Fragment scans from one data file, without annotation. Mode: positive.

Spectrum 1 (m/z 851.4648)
strong (>30%): 286.9892 851.4589
weak (<5%): 287.9940

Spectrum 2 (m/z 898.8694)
strong (>30%): 599.5047 601.5204
medium (5-30%): 263.2371 621.4865 623.5019
weak (<5%): 265.2524 319.2622 337.2770

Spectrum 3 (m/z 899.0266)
strong (>30%): 599.5047 601.5204
medium (5-30%): 263.2371 621.4865 623.5019
weak (<5%): 265.2524 319.2622 337.2770

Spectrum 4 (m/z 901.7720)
strong (>30%): 901.7491
weak (<5%): 901.7745

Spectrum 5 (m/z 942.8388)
strong (>30%): 691.5365 877.7292
medium (5-30%): 878.7231
weak (<5%): 597.4902 664.5087 692.5592 878.7497

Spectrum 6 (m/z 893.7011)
strong (>30%): 599.5047 601.5204
medium (5-30%): 245.2242 263.2371 337.2700 621.4865 623.5019
weak (<5%): 319.2622

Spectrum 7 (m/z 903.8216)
strong (>30%): 599.5045 601.5200
medium (5-30%): 263.2373 603.5311 621.4854 623.5006
weak (<5%): 245.2244 265.2520 337.2728 339.2866

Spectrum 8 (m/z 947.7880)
strong (>30%): 691.5405 947.7895
weak (<5%): 663.5074 691.5658

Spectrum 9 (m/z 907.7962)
strong (>30%): 599.5058 901.7474 903.7443
medium (5-30%): 602.5238 604.5322 622.4860
weak (<5%): 261.2184 625.5083

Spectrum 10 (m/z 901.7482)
strong (>30%): 621.4822 901.7471
weak (<5%): 261.2186 263.2363 623.5085

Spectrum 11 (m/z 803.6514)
strong (>30%): 413.2646
medium (5-30%): 787.6796
weak (<5%): 414.2768

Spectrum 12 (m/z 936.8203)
strong (>30%): 580.5300 601.5184 773.6272

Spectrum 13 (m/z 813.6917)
strong (>30%): 802.6924
medium (5-30%): 813.6887

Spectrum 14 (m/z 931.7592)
strong (>30%): 579.5323 773.6275

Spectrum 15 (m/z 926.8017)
strong (>30%): 579.5323 773.6275

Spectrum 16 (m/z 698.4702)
strong (>30%): 413.2655
medium (5-30%): 414.2788

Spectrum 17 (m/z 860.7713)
strong (>30%): 599.5161

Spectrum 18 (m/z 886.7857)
strong (>30%): 599.4976

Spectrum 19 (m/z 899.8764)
strong (>30%): 834.7480
weak (<5%): 835.7791

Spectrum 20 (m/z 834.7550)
strong (>30%): 523.4741 570.5500 834.7548
medium (5-30%): 592.5309
weak (<5%): 225.2215 272.2967 569.5424 570.6119 577.5192

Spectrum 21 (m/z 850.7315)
strong (>30%): 549.4881 577.5192

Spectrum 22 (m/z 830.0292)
strong (>30%): 523.4741 570.5500
medium (5-30%): 592.5309
weak (<5%): 225.2215 272.2967 569.5424 570.6119

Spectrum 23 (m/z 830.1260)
strong (>30%): 523.4741 570.5500
weak (<5%): 225.2215 272.2967 569.5424 570.6119

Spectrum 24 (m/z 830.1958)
strong (>30%): 523.4741 570.5500
medium (5-30%): 592.5309
weak (<5%): 225.2215 272.2967 569.5424 570.6119

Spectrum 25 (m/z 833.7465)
strong (>30%): 523.4741 570.5500
medium (5-30%): 592.5309
weak (<5%): 225.2215 272.2967 569.5424 570.6119 577.5192

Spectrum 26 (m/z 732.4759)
strong (>30%): 547.4689 547.4784
medium (5-30%): 548.4806

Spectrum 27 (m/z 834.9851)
strong (>30%): 523.4741 570.5500
medium (5-30%): 592.5309
weak (<5%): 225.2215 272.2967 569.5424 570.6119

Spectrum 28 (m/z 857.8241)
strong (>30%): 577.5192

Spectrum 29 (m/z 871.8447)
strong (>30%): 575.5048
medium (5-30%): 265.2500

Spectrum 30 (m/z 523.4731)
strong (>30%): 523.4734
medium (5-30%): 225.2189
